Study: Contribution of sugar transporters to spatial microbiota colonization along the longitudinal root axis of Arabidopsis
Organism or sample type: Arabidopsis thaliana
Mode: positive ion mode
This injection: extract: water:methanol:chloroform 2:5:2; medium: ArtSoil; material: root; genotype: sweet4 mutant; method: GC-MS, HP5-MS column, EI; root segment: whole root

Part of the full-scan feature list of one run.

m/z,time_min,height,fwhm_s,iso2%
531.3,17.12,6.0e3,2,29
102.0,17.12,5.7e3,2,-
140.0,17.12,5.5e3,2,-
84.0,17.12,5.4e3,2,-
93.0,17.12,5.3e3,2,-
172.0,17.12,4.8e3,2,-
144.0,17.12,4.4e3,2,-
171.0,17.12,4.0e3,2,-
252.1,17.12,4.0e3,2,-
275.1,17.12,3.8e3,1,-
311.1,17.12,2.6e3,2,-
276.1,17.12,2.5e3,2,-
348.1,17.12,2.1e3,2,-
206.1,17.12,2.0e3,4,-
401.1,17.12,1.9e3,2,-
161.0,17.12,1.8e3,2,-
186.0,17.12,1.8e3,2,-
224.0,17.12,1.8e3,2,-
179.0,17.12,3.8e3,2,-
89.0,17.19,2.8e3,3,-
172.1,17.19,9.3e3,2,-
335.1,17.19,8.7e3,2,-
394.2,17.19,7.6e3,2,19
189.0,17.19,5.3e3,2,-
305.1,17.19,4.9e3,2,-
173.0,17.19,4.2e3,2,-
235.1,17.19,3.6e3,2,-
365.1,17.19,3.6e3,2,23
221.1,17.19,3.6e3,3,-
277.1,17.19,2.9e3,2,-
306.1,17.19,2.7e3,2,-
393.2,17.20,4.5e3,2,-
364.2,17.20,4.4e3,2,-
262.1,17.20,2.6e3,2,-
202.0,17.20,2.1e3,2,-
81.0,17.21,4.2e3,2,-
233.0,17.21,2.2e3,3,-
331.1,17.21,2.5e3,3,-
226.0,17.23,1.9e3,2,-
253.1,17.26,4.9e3,2,-
295.1,17.29,5.1e3,2,22
415.0,17.29,2.4e3,2,-
342.0,17.29,2.4e3,2,-
503.1,17.29,2.0e3,2,-
343.0,17.29,1.9e3,2,-
281.0,17.29,1.6e4,2,20
341.0,17.29,6.0e3,2,-
267.0,17.29,2.9e3,2,-
401.0,17.29,2.8e3,2,-
145.0,17.29,2.0e3,3,-
326.9,17.29,1.9e3,2,-
369.1,17.29,1.8e3,2,-
144.1,17.31,3.4e3,2,-
116.0,17.31,3.1e3,2,-
174.1,17.31,3.1e3,2,-
123.1,17.32,1.8e3,2,-
284.2,17.32,5.6e3,2,-
70.0,17.32,3.3e3,2,-
152.1,17.33,2.4e3,2,-
231.0,17.37,1.8e3,2,-
243.1,17.37,3.8e3,1,-
331.1,17.37,3.3e3,2,-
271.1,17.37,3.1e3,2,-
319.1,17.37,2.5e3,2,17
157.0,17.37,2.0e3,2,-
217.1,17.37,1.3e4,2,-
361.2,17.37,1.2e4,1,17
129.0,17.37,4.6e3,2,-
169.0,17.37,4.3e3,2,-
205.1,17.37,2.9e3,2,-
204.0,17.38,3.4e3,2,-
189.0,17.38,2.7e3,2,-
117.1,17.38,8.3e3,3,-
368.1,17.38,3.2e3,2,-
161.0,17.39,2.4e3,2,-
116.0,17.39,4.0e3,2,-
98.0,17.43,1.9e3,2,-
393.1,17.54,2.9e3,2,18
85.0,17.57,3.1e3,5,-
98.0,17.57,4.3e3,2,-
66.9,17.58,2.3e3,66,-
157.0,17.60,2.1e3,3,-
253.0,17.61,4.3e3,3,-
156.0,17.61,3.6e3,3,-
128.0,17.61,2.1e3,3,-
342.2,17.61,5.9e3,2,23
242.0,17.61,2.0e3,3,-
165.1,17.62,2.7e3,2,-
319.1,17.62,4.8e3,3,-
205.1,17.62,4.3e3,3,-
290.1,17.63,1.2e4,3,15
221.1,17.69,4.1e3,2,-
295.1,17.69,2.4e3,2,18
159.0,17.69,1.9e3,2,-
245.0,17.72,2.3e3,2,-
319.1,17.72,2.0e3,3,-
203.0,17.76,2.1e3,2,-
355.3,17.79,2.6e3,2,-
204.1,17.79,7.6e3,4,-
315.1,17.82,1.5e4,2,17
217.1,17.82,1.4e4,3,-
357.1,17.83,4.5e3,2,27
314.1,17.83,2.0e3,3,-
299.1,17.83,1.5e4,3,13
157.0,17.83,2.8e3,3,-
161.0,17.83,1.8e3,2,-
387.2,17.83,1.2e4,2,22
247.1,17.83,5.6e3,2,-
331.1,17.83,2.1e3,2,-
160.0,17.84,3.1e3,2,-
219.1,17.90,2.2e3,3,-
204.1,17.90,5.6e3,3,-
217.1,17.91,1.7e4,3,-
218.1,17.91,4.5e3,3,-
341.0,17.91,1.9e3,3,-
315.1,17.91,1.1e4,2,18
160.1,17.91,1.0e4,2,-
129.0,17.91,9.6e3,2,-
74.0,17.91,6.4e3,3,-
161.1,17.91,4.7e3,2,-
331.1,17.91,4.3e3,2,25
471.2,17.91,4.0e3,2,19
116.0,17.91,3.5e3,2,-
89.0,17.91,3.4e3,3,-
205.0,17.91,2.7e3,3,-
211.0,17.91,2.7e3,2,-
203.0,17.91,2.1e3,2,-
100.0,17.91,2.1e3,4,-
158.0,17.91,2.0e3,2,-
243.0,17.91,2.0e3,3,-
247.1,17.91,1.3e4,2,16
357.1,17.91,9.4e3,2,17
191.0,17.91,6.7e3,3,-
157.1,17.91,5.9e3,2,-
101.0,17.91,4.1e3,3,-
231.0,17.91,2.9e3,2,-
230.1,17.91,2.7e3,2,-
189.0,17.91,2.6e3,3,-
186.1,17.91,2.5e3,2,-
283.0,17.91,2.4e3,2,-
193.0,17.91,2.3e3,3,-
143.0,17.91,2.1e3,3,-
314.1,17.92,5.0e3,2,-
225.0,17.92,1.9e3,2,-
470.2,17.99,2.4e3,2,23
285.2,18.01,3.0e3,2,-
245.1,18.01,3.0e3,2,-
205.0,18.02,3.2e3,4,-
417.2,18.02,3.1e3,2,22
315.1,18.04,4.0e3,3,21
387.1,18.05,6.5e3,2,25
247.1,18.05,3.0e3,2,-
357.1,18.05,2.1e3,2,21
299.1,18.05,7.9e3,3,-
300.0,18.05,2.8e3,3,-
343.1,18.13,2.0e3,2,-
204.1,18.17,8.1e3,2,-
219.1,18.17,3.3e3,2,-
292.1,18.17,3.4e3,2,-
305.1,18.17,2.8e3,2,-
375.1,18.17,2.3e3,2,23
239.1,18.20,5.5e3,2,10
369.1,18.23,3.8e3,2,-
327.0,18.23,3.7e3,2,28
279.1,18.23,2.0e3,2,-
503.2,18.24,1.3e4,2,-
341.0,18.24,1.0e4,2,27
295.1,18.24,9.2e3,2,20
431.1,18.24,8.9e3,2,-
504.1,18.24,7.0e3,2,-
267.0,18.24,5.4e3,2,-
415.0,18.24,5.1e3,2,29
505.2,18.24,4.8e3,2,14
401.0,18.24,3.6e3,2,-
433.2,18.24,3.3e3,2,22
265.0,18.24,2.7e3,2,-
370.1,18.24,1.9e3,2,-
475.0,18.24,1.8e3,1,-
268.0,18.24,1.8e3,2,-
205.1,18.24,9.1e3,2,-
325.0,18.24,2.7e3,2,-
145.0,18.24,2.1e3,3,-
191.1,18.24,1.6e4,2,16
103.0,18.24,9.1e3,3,-
259.1,18.24,4.6e3,2,-
206.1,18.24,3.0e3,2,-
89.0,18.24,2.3e3,4,-
84.0,18.24,2.0e3,4,-
331.1,18.25,1.0e4,2,20
307.1,18.25,5.9e3,2,-
421.2,18.25,4.5e3,2,21
262.1,18.25,4.3e3,2,-
305.1,18.25,4.1e3,2,-
189.0,18.25,2.8e3,4,-
308.1,18.25,2.1e3,2,-
169.0,18.25,2.0e3,3,-
319.1,18.25,5.6e3,2,16
204.1,18.25,8.8e3,3,-
387.1,18.26,2.2e3,4,-
299.0,18.27,5.3e3,3,18
